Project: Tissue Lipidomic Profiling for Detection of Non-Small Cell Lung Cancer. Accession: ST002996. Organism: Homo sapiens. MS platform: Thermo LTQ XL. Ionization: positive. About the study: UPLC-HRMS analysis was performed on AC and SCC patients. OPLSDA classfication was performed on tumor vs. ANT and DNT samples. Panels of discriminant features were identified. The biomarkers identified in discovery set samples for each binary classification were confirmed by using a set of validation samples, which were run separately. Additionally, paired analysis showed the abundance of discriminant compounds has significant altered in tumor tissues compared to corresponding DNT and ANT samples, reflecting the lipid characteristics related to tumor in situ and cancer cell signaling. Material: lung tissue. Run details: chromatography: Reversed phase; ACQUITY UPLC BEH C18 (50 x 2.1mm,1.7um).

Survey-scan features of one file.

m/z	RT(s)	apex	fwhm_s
773.6524	839	6.6e6	9
908.7392	839	1.9e6	5
638.6431	839	1.4e6	9
769.7030	839	1.4e6	14
798.6371	839	1.3e6	18
723.5109	839	1.1e6	11
1150.8131	839	9.7e5	7
718.6337	839	9.4e5	9
822.6848	839	8.5e5	10
482.9534	839	7.8e5	6
743.6861	839	5.7e5	9
721.5065	840	4.9e6	15
900.6673	840	3.7e6	17
799.6707	840	2.2e6	20
659.5956	840	1.5e6	10
677.6275	840	1.2e6	11
838.7161	840	1.0e6	8
660.6283	840	9.0e5	12
661.6119	840	7.4e5	15
664.6698	840	7.2e5	6
638.5718	840	6.8e5	22
172.1331	840	5.7e5	12
100.5224	840	5.5e5	5
646.6488	841	6.6e6	9
879.6650	841	8.9e5	11
666.5849	841	8.4e5	8
924.6658	841	8.2e5	14
791.6932	841	6.0e5	8
728.5580	841	5.7e5	9
844.7314	842	6.3e6	8
976.7594	842	3.9e6	20
689.6428	842	3.4e6	10
739.6259	842	2.5e6	13
934.7224	842	1.7e6	10
671.5769	842	1.2e6	12
849.6381	842	9.1e5	9
731.5778	842	8.7e5	25
761.6496	842	6.5e5	22
256.2632	842	5.9e5	22
678.6866	844	4.2e6	8
824.6525	844	2.1e6	21
676.6235	844	1.5e6	17
897.6396	844	1.3e6	19
647.5756	844	9.7e5	7
205.0859	844	6.3e5	17
606.5541	844	6.1e5	9
367.3357	845	2.7e6	28
642.6159	845	2.1e6	9
932.7450	845	1.3e6	15
862.6680	845	1.2e6	14
204.4260	845	1.2e6	9
167.0128	845	9.5e5	21
753.6431	845	9.2e5	5
277.2160	845	7.0e5	13
204.6769	845	6.5e5	5
907.7331	846	7.3e6	18
369.3514	846	6.5e6	34
708.6955	846	2.0e6	11
977.7659	846	1.7e6	14
720.6968	846	1.5e6	16
988.7637	846	1.2e6	6
783.6069	846	9.0e5	7
870.6214	846	6.9e5	18
100.7464	846	6.1e5	14
851.6996	848	4.0e6	10
817.7802	848	3.7e6	9
952.7575	848	7.4e5	12
760.2196	848	6.9e5	27
694.6815	849	8.4e6	8
824.6963	849	5.9e6	8
902.6985	849	1.7e6	11
826.6666	849	1.6e6	11
690.6409	849	1.4e6	20
864.6859	849	1.4e6	15
295.2268	849	1.1e6	18
869.7166	849	1.1e6	9
774.6329	849	1.1e6	11
702.6388	849	1.0e6	9
537.5801	849	9.9e5	15
861.7396	849	9.4e5	9
508.5453	849	8.0e5	35
706.6123	849	7.1e5	11
122.0813	850	6.0e6	17
843.7108	850	4.1e6	8
946.7246	850	3.5e6	9
600.6074	850	2.3e6	9
536.5764	850	1.7e6	17
757.7015	850	1.3e6	10
775.6666	850	9.9e5	17
800.6648	850	8.2e5	11
986.7787	850	6.0e5	9
786.6341	851	7.5e6	10
884.7072	851	5.3e6	15
684.6254	851	4.7e6	9
674.5838	851	4.3e6	9
718.6340	851	1.0e6	10
843.6644	851	9.7e5	9
593.5976	851	8.5e5	28
937.7678	851	8.5e5	13
195.1227	851	6.0e5	52
